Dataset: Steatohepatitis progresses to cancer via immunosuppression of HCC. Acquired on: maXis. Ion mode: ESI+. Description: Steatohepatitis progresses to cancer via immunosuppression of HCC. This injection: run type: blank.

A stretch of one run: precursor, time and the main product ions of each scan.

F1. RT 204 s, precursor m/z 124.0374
{124.0378, 1000} {110.9804, 65} {113.9587, 59} {110.9135, 42} {118.9568, 42}
{116.9672, 34}

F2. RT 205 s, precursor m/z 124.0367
{124.0369, 1000} {84.0398, 48} {98.0165, 46} {113.9581, 39} {99.9368, 37}

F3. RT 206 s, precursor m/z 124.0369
{124.0381, 1000} {113.0373, 72} {80.0463, 70} {81.0612, 49} {115.9421, 47}
{114.9638, 36}

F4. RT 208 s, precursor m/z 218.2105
{218.2108, 1000} {177.0018, 115} {157.9738, 72} {181.0277, 62} {209.9858, 55}
{126.9806, 48} {212.9775, 48} {100.9884, 46} {149.0143, 46}

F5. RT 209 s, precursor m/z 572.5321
{526.5096, 1000} {526.9974, 182} {540.5067, 141} {527.5141, 130} {531.4826, 98}
{462.9713, 95} {365.9579, 84} {543.5011, 84} {291.9458, 81} {416.9627, 81}
{412.9239, 79} {444.5373, 79} {299.9580, 76} {524.2104, 76} {328.9123, 73}
{561.8970, 73} {160.9252, 70} {525.9426, 70}

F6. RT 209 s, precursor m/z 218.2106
{218.2095, 1000} {195.0193, 176} {194.9815, 104} {95.0831, 88} {191.0182, 88}
{177.0102, 81} {175.9713, 65} {162.9972, 62} {161.9842, 59}

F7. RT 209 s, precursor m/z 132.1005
{86.0938, 1000} {132.0996, 698} {120.0232, 128} {113.9536, 107} {115.9653, 70}
{90.8946, 60} {112.9901, 57} {126.9231, 52} {121.9630, 44}

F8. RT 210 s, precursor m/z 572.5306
{526.5079, 1000} {149.0101, 216} {319.9311, 114} {532.0054, 106} {167.0206, 98}
{361.0564, 98} {543.5084, 76} {547.0397, 76} {379.2504, 73} {565.9574, 69}
{528.5148, 67} {245.9423, 63} {559.0455, 63} {299.9292, 61} {361.0210, 59}
{153.9859, 55} {375.9536, 55} {478.5389, 55}

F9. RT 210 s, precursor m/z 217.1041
{217.1060, 1000} {177.0072, 362} {149.0172, 349} {195.9692, 276} {135.9703, 230}
{114.9520, 224} {174.9534, 184} {213.0262, 184} {98.9764, 171} {167.0205, 171}
{193.0025, 164} {95.0822, 145} {81.0660, 138} {173.0892, 132} {155.9731, 112}
{194.9939, 112}

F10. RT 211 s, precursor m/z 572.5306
{526.5076, 1000} {527.0077, 189} {149.0155, 120} {540.5178, 106} {151.0103, 85}
{285.8487, 81} {319.1923, 81} {341.9461, 81} {424.9940, 81} {98.9708, 78}
{535.5055, 78} {167.0275, 76} {526.9440, 76} {375.9816, 74} {318.8676, 71}
{173.0511, 69} {498.4909, 69} {298.8499, 67}

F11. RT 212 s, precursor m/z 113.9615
{113.9614, 1000} {90.9452, 174} {93.0001, 135} {103.9977, 96} {100.9401, 50}

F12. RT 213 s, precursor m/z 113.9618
{113.9624, 1000} {90.9429, 240} {111.0335, 136}

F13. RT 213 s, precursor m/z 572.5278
{526.5044, 1000} {527.0214, 384} {531.5090, 344} {130.9983, 179} {540.5022, 141}
{386.8817, 96} {529.0172, 96} {535.5118, 91} {539.5082, 91} {209.8782, 85}
{268.8937, 85} {233.0664, 83} {339.2120, 83} {167.0267, 77} {263.0335, 77}
{437.9688, 75} {358.2090, 72} {200.0067, 69}

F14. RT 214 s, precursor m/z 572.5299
{526.5120, 1000} {527.0056, 206} {547.0406, 146} {433.4690, 138} {528.5089, 132}
{369.2928, 113} {529.0204, 113} {167.0372, 110} {225.9964, 110} {529.5200, 110}
{531.5107, 107} {187.9977, 104} {409.0600, 104} {278.9989, 99} {570.0731, 99}
{540.0203, 96} {231.9391, 93} {130.9980, 90}

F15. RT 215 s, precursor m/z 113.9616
{113.9623, 1000} {90.9453, 657} {88.0221, 157} {97.0270, 127} {100.9392, 108}

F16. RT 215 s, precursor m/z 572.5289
{526.5060, 1000} {527.0104, 392} {130.9993, 163} {528.5006, 96} {217.0656, 81}
{535.5029, 74} {325.9500, 69} {540.5049, 69} {434.7205, 63} {471.1351, 61}
{299.1324, 58} {361.1815, 56} {498.4669, 56} {218.9539, 54} {374.7758, 54}
{461.3589, 54} {541.1469, 54} {547.5219, 54}

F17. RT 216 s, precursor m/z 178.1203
{178.1219, 1000} {119.0486, 375} {149.0106, 357} {130.9986, 234} {132.0671, 126}
{175.0599, 97} {117.0703, 93} {136.9544, 93} {138.9954, 93} {151.0145, 89}
{155.0260, 89} {167.0168, 82}

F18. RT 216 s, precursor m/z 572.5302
{526.5060, 1000} {131.0002, 133} {540.4931, 102} {321.2235, 98} {547.0307, 98}
{565.9423, 84} {280.9841, 82} {313.9551, 75} {499.9829, 73} {360.9278, 71}
{423.0523, 71} {527.0088, 71} {167.0174, 69} {184.9865, 67} {371.8985, 67}
{398.3685, 67} {442.0768, 64} {277.2084, 62}

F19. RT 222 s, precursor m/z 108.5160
{87.0033, 1000} {96.0104, 803} {76.9971, 623} {107.0100, 475}

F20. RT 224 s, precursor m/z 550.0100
{526.9890, 1000} {526.4987, 810} {527.4999, 347} {168.9812, 172} {254.1467, 142}
{351.1000, 131} {517.9946, 128} {536.9935, 128} {198.9732, 117} {287.0069, 117}
{476.9956, 117} {488.1215, 117} {243.9373, 113} {225.8939, 109} {225.0867, 106}
{391.1541, 106} {395.4824, 106} {528.0031, 106}

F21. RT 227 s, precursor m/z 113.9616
{113.9619, 1000} {108.9559, 117} {90.9453, 102} {100.9409, 78} {86.9752, 66}

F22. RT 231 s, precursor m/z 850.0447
{808.0015, 1000} {850.0473, 341} {543.9562, 124} {675.9672, 106} {580.8582, 98}
{809.0061, 98} {544.9962, 80} {471.9558, 76} {245.0329, 70} {335.0082, 68}
{570.1908, 68} {330.9879, 64} {420.8319, 64} {387.0833, 62} {735.0068, 62}
{506.8327, 58} {664.0125, 58} {448.0958, 56}

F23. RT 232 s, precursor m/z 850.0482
{808.0004, 1000} {850.0461, 162} {807.9139, 103} {675.9883, 87} {656.9933, 70}
{409.4120, 68} {436.9356, 66} {539.0117, 65} {809.0023, 63} {696.4701, 61}
{565.6033, 59} {143.9982, 53} {722.3958, 52} {776.5742, 52} {175.0307, 50}
{523.9826, 50} {593.5382, 50} {245.9384, 48}

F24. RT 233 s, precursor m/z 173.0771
{173.0779, 1000} {150.0119, 580} {149.9367, 258} {132.0018, 172} {113.9412, 167}
{125.9869, 146} {131.9807, 137} {154.0864, 137} {155.9796, 137} {161.0581, 129}
{170.0842, 120} {109.1010, 116} {167.9430, 116} {132.9569, 103} {133.0024, 103}
{151.9416, 77} {167.0119, 47}

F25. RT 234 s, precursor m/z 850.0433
{807.9951, 1000} {850.0388, 331} {808.9968, 126} {810.0025, 79} {319.9332, 75}
{675.9779, 69} {233.0186, 67} {696.4261, 67} {467.4244, 63} {247.9337, 59}
{468.8238, 55} {440.9213, 53} {580.1001, 53} {120.0801, 51} {328.9314, 51}
{339.7639, 51} {407.2943, 51} {551.0369, 51}

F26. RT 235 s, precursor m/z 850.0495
{808.0004, 1000} {850.0476, 405} {809.0088, 140} {774.1210, 137} {460.0304, 126}
{543.9561, 123} {675.9758, 123} {320.9226, 92} {225.9371, 84} {236.9627, 81}
{807.6732, 75} {492.9519, 73} {617.3835, 73} {675.6998, 73} {807.7103, 70}
{465.4188, 67} {767.7774, 64} {185.9482, 61}

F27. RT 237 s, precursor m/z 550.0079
{526.9916, 1000} {526.5141, 798} {531.5212, 300} {527.4814, 245} {453.9552, 198}
{133.9673, 186} {247.9315, 178} {229.9215, 174} {115.9589, 162} {236.9568, 162}
{470.9899, 162} {184.9504, 142} {539.5051, 142} {341.9391, 134} {527.9786, 134}
{304.9894, 130} {356.8673, 130} {143.9997, 126}

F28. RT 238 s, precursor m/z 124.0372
{124.0374, 1000} {96.0452, 81} {112.0159, 45} {80.0504, 37} {117.9554, 34}
{99.9450, 31}

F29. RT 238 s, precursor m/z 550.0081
{527.0038, 1000} {526.5095, 862} {149.0064, 238} {390.4562, 184} {453.9446, 180}
{527.4861, 157} {535.5072, 157} {247.0822, 134} {247.9288, 126} {546.1548, 126}
{331.2096, 123} {386.4482, 123} {528.9825, 123} {538.4935, 123} {350.8766, 115}
{392.9811, 115} {269.2566, 111} {164.9580, 107}

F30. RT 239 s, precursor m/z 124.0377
{124.0378, 1000} {109.0388, 42} {113.9588, 26}

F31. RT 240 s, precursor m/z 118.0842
{118.0838, 1000} {89.0143, 183} {112.9924, 99} {99.0687, 75}

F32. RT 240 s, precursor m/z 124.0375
{124.0370, 1000} {113.9616, 108} {106.0282, 47} {96.0284, 44} {119.0154, 44}
{105.0141, 37} {84.9544, 28} {102.9698, 27}

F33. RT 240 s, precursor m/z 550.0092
{526.5017, 1000} {526.9937, 891} {527.4944, 290} {531.5043, 264} {149.0113, 225}
{164.9832, 188} {360.0499, 141} {526.6414, 130} {545.9643, 130} {92.9422, 123}
{538.4494, 123} {279.9065, 116} {498.9922, 116} {184.9474, 112} {172.0936, 109}
{188.0056, 109} {133.9679, 105} {399.1830, 105}

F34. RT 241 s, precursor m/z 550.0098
{526.9899, 1000} {526.5049, 896} {527.9883, 429} {167.0181, 250} {454.9328, 233}
{342.1039, 221} {229.9205, 213} {531.4888, 196} {540.4980, 188} {528.4937, 183}
{130.9952, 175} {404.4904, 162} {355.0840, 154} {294.9243, 150} {527.4808, 146}
{536.9977, 146} {306.9530, 142} {160.9998, 137}

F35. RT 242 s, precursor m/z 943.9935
{943.9946, 1000} {674.5151, 214} {597.8799, 193} {741.8239, 156} {778.9722, 143}
{717.6742, 130} {934.9283, 122} {308.9913, 118} {533.0010, 118} {455.9921, 113}
{301.9028, 109} {921.9838, 109} {808.1908, 105} {292.9833, 101} {524.8620, 101}
{554.7983, 101} {722.3668, 101} {272.9111, 97}

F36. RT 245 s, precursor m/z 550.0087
{526.5035, 1000} {526.9949, 768} {527.4882, 419} {538.4890, 182} {115.9600, 160}
{536.9871, 116} {526.0020, 109} {528.0009, 107} {321.9275, 99} {526.4503, 97}
{336.4048, 87} {321.1120, 85} {225.0397, 77} {247.0027, 77} {356.9126, 77}
{526.3919, 77} {342.9196, 75} {89.0586, 73}

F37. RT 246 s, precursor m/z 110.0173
{87.0017, 1000} {96.0074, 274} {99.0100, 85} {92.8977, 52}

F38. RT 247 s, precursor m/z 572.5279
{526.5070, 1000} {527.0152, 263} {131.0003, 139} {149.0104, 139} {167.0182, 130}
{188.0035, 124} {321.9192, 118} {194.9833, 106} {319.9310, 106} {363.0009, 106}
{86.9788, 103} {434.0070, 100} {531.5018, 100} {317.9424, 97} {371.2178, 94}
{510.1716, 94} {548.1118, 94} {255.0176, 91}

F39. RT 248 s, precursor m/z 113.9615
{113.9615, 1000} {108.9581, 179} {90.9414, 168} {83.0565, 136}

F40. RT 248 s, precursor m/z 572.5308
{526.5079, 1000} {527.0162, 219} {149.0116, 139} {395.4839, 87} {199.9488, 80}
{504.6887, 78} {554.0378, 69} {361.1845, 67} {223.0511, 65} {543.9493, 65}
{298.0253, 61} {303.0343, 61} {401.9314, 61} {489.4782, 61} {321.9239, 59}
{502.9454, 56} {545.1246, 56} {329.1980, 54}

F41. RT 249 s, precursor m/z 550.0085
{526.9965, 1000} {526.5063, 771} {115.9586, 198} {531.9987, 194} {498.5048, 182}
{540.5120, 178} {527.4907, 169} {507.4955, 159} {527.9745, 131} {535.4991, 131}
{339.2220, 108} {499.2560, 108} {531.4384, 108} {229.9565, 102} {460.8889, 102}
{547.1285, 102} {113.9536, 96} {538.4879, 96}

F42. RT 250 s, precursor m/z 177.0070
{167.0216, 1000} {162.9843, 805} {149.0169, 732} {148.9959, 610} {117.9965, 537}
{157.9423, 537} {159.0034, 512} {81.0661, 439} {124.9993, 415}

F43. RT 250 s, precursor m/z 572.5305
{526.5085, 1000} {527.0142, 508} {565.9613, 218} {498.9273, 195} {291.0505, 176}
{531.5091, 172} {486.7414, 149} {527.5229, 149} {551.8829, 145} {320.2017, 141}
{100.9914, 137} {385.1930, 134} {417.7581, 134} {231.9123, 130} {357.0104, 130}
{291.0188, 126} {499.7116, 126} {353.0432, 122}

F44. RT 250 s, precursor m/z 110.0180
{87.0009, 1000} {96.0079, 942} {99.0076, 843} {77.9966, 504} {107.0289, 248}
{82.9957, 215}

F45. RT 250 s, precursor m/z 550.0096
{526.5083, 1000} {526.9978, 836} {526.9506, 272} {527.9949, 216} {384.1225, 184}
{166.9431, 176} {531.5128, 176} {149.0131, 172} {386.4754, 156} {525.9899, 156}
{538.4905, 156} {229.9178, 152} {545.9586, 152} {470.9958, 144} {526.5620, 144}
{312.9666, 136} {74.9967, 132} {377.9605, 128}

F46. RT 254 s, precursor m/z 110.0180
{96.0065, 1000} {87.0005, 858} {99.0061, 414} {97.0209, 296} {88.0013, 271}
{107.0216, 222} {98.0089, 185} {105.0134, 173} {95.0093, 161}

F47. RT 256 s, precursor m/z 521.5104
{507.5010, 1000} {498.4921, 309} {500.4821, 207} {420.0003, 146} {508.9787, 142}
{354.1624, 138} {154.9994, 130} {167.0192, 126} {86.0938, 122} {183.9617, 118}
{244.9291, 118} {387.4431, 118} {245.9422, 114} {498.9980, 114} {516.7281, 114}
{356.0989, 110} {423.9314, 110} {189.0400, 106}

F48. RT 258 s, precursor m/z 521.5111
{498.4989, 1000} {507.4968, 678} {395.4858, 332} {499.0075, 206} {269.9360, 178}
{247.9497, 173} {299.0668, 159} {508.0037, 159} {429.2133, 154} {326.1384, 150}
{454.9331, 150} {502.7226, 150} {510.0116, 150} {335.8382, 145} {490.0616, 145}
{487.1761, 140} {202.1345, 131} {313.0039, 131}

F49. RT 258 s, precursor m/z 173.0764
{173.0763, 1000} {149.9389, 443} {84.9549, 174} {161.0643, 154} {139.0152, 139}
{157.0115, 134} {150.0132, 129} {161.0918, 119} {130.9877, 99} {154.9683, 99}
{127.0461, 70} {163.1297, 55}

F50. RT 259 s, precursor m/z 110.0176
{96.0068, 1000} {87.0037, 562} {77.9988, 449} {97.9980, 416} {90.8854, 393}
{87.0894, 360} {88.1107, 360} {98.9695, 303} {78.9984, 292} {95.0291, 292}

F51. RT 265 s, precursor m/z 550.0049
{526.5051, 1000} {527.0033, 481} {527.4886, 318} {115.9604, 263} {531.5041, 235}
{133.9704, 214} {149.0136, 183} {530.9902, 142} {536.9937, 142} {379.1673, 131}
{538.0001, 131} {358.9023, 128} {407.7444, 128} {535.5286, 125} {547.0288, 121}
{313.9619, 114} {513.9454, 114} {229.9306, 111}

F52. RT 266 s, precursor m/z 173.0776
{173.0763, 1000} {149.9300, 185} {150.9398, 134} {122.0174, 113} {150.0150, 107}
{149.0097, 104} {115.0367, 102} {152.0208, 93} {131.9302, 90} {132.0032, 81}
{131.0270, 78} {133.9267, 75} {151.0431, 72} {133.0666, 54} {154.9667, 54}
{133.1358, 36}

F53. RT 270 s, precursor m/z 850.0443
{807.9995, 1000} {850.0457, 292} {809.0053, 169} {675.9726, 98} {538.8636, 75}
{695.9781, 75} {810.0139, 75} {340.1684, 65} {638.5992, 58} {676.9772, 56}
{227.0000, 54} {648.9904, 54} {746.0920, 54} {328.3671, 52} {448.8741, 52}
{359.9467, 50} {675.8745, 50} {563.9648, 48}

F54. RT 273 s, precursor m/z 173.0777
{173.0768, 1000} {150.0115, 464} {149.9373, 139} {127.0008, 125} {104.9923, 104}
{131.9699, 96} {131.9972, 82} {139.0209, 75} {131.9331, 61}

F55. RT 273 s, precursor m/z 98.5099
{87.0007, 1000} {96.0109, 133}

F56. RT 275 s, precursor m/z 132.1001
{132.1010, 1000} {86.0938, 973} {113.9671, 247} {111.0180, 125} {120.0219, 108}
{121.9701, 95} {121.0284, 92} {97.0127, 81} {116.9832, 81} {88.0103, 58}

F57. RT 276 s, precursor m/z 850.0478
{807.9974, 1000} {850.0457, 469} {808.9950, 246} {245.9340, 175} {563.9639, 140}
{809.9933, 65} {675.9739, 60} {465.5295, 56} {630.4650, 56} {675.3029, 54}
{670.3444, 53} {236.9661, 51} {212.9052, 49} {612.2197, 47} {536.0491, 46}
{617.5786, 46} {619.8708, 46} {668.6497, 46}

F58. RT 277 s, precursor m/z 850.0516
{807.9988, 1000} {809.0072, 220} {163.1204, 119} {675.9685, 119} {317.9393, 115}
{693.9866, 107} {355.2332, 88} {791.3451, 88} {563.9586, 79} {583.9349, 79}
{439.0767, 74} {291.0023, 72} {177.9614, 69} {305.1640, 69} {565.4349, 69}
{808.9208, 69} {372.0713, 67} {483.4484, 67}

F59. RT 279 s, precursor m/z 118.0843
{118.0855, 1000} {98.9717, 124} {113.0224, 120}

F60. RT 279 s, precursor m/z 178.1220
{178.1203, 1000} {130.9974, 201} {149.0118, 178} {119.0446, 153} {133.0210, 111}
{167.0178, 99} {112.9883, 61} {134.9866, 54}
